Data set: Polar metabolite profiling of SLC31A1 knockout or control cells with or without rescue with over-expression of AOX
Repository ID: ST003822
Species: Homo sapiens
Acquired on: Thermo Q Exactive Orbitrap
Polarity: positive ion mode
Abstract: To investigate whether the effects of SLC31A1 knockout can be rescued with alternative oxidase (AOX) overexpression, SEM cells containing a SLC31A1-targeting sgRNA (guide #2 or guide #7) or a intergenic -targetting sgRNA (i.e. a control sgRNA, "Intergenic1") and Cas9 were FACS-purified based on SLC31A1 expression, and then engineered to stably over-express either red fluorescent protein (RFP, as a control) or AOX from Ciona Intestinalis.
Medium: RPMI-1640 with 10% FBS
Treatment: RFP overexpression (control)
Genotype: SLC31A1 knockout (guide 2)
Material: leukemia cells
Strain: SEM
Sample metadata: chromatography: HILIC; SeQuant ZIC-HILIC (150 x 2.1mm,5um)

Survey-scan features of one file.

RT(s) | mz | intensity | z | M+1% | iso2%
223 | 198.185 | 4.4e4 | - | - | -
223 | 224.103 | 4.3e4 | - | - | -
223 | 136.112 | 3.0e4 | - | - | -
224 | 226.119 | 1.4e5 | - | - | -
224 | 179.081 | 1.0e5 | - | - | -
224 | 257.103 | 5.6e4 | - | - | -
224 | 388.086 | 5.4e4 | - | - | -
224 | 231.069 | 4.2e4 | - | - | -
224 | 220.082 | 3.7e4 | - | - | -
226 | 257.051 | 4.6e4 | - | - | -
226 | 100.076 | 4.5e4 | - | - | -
226 | 166.042 | 4.0e4 | - | - | -
227 | 258.074 | 2.8e5 | - | - | -
227 | 345.118 | 1.3e5 | - | - | -
227 | 446.224 | 4.7e4 | - | - | -
227 | 151.050 | 4.2e4 | - | - | -
227 | 138.074 | 4.1e4 | - | - | -
228 | 445.108 | 1.8e5 | - | - | -
228 | 193.159 | 4.4e4 | - | - | -
228 | 169.086 | 4.3e4 | - | - | -
228 | 128.143 | 4.3e4 | - | - | -
228 | 335.006 | 4.0e4 | - | - | -
230 | 154.050 | 1.1e5 | - | - | -
230 | 369.109 | 6.4e4 | - | - | -
230 | 358.367 | 6.3e4 | - | - | -
230 | 403.303 | 4.0e4 | - | - | -
230 | 122.079 | 3.9e4 | - | - | -
230 | 90.055 | 3.2e4 | - | - | -
230 | 251.047 | 3.2e4 | - | - | -
231 | 491.982 | 1.7e5 | - | - | -
231 | 269.077 | 1.4e5 | - | - | -
231 | 810.002 | 1.3e5 | - | - | -
231 | 90.108 | 1.2e5 | - | - | -
231 | 285.054 | 8.3e4 | - | - | -
231 | 260.084 | 8.0e4 | - | - | -
231 | 111.493 | 5.5e4 | - | - | -
231 | 310.110 | 5.0e4 | - | - | -
231 | 377.165 | 4.6e4 | - | - | -
231 | 247.088 | 3.4e4 | - | - | -
233 | 869.937 | 1.1e5 | - | - | -
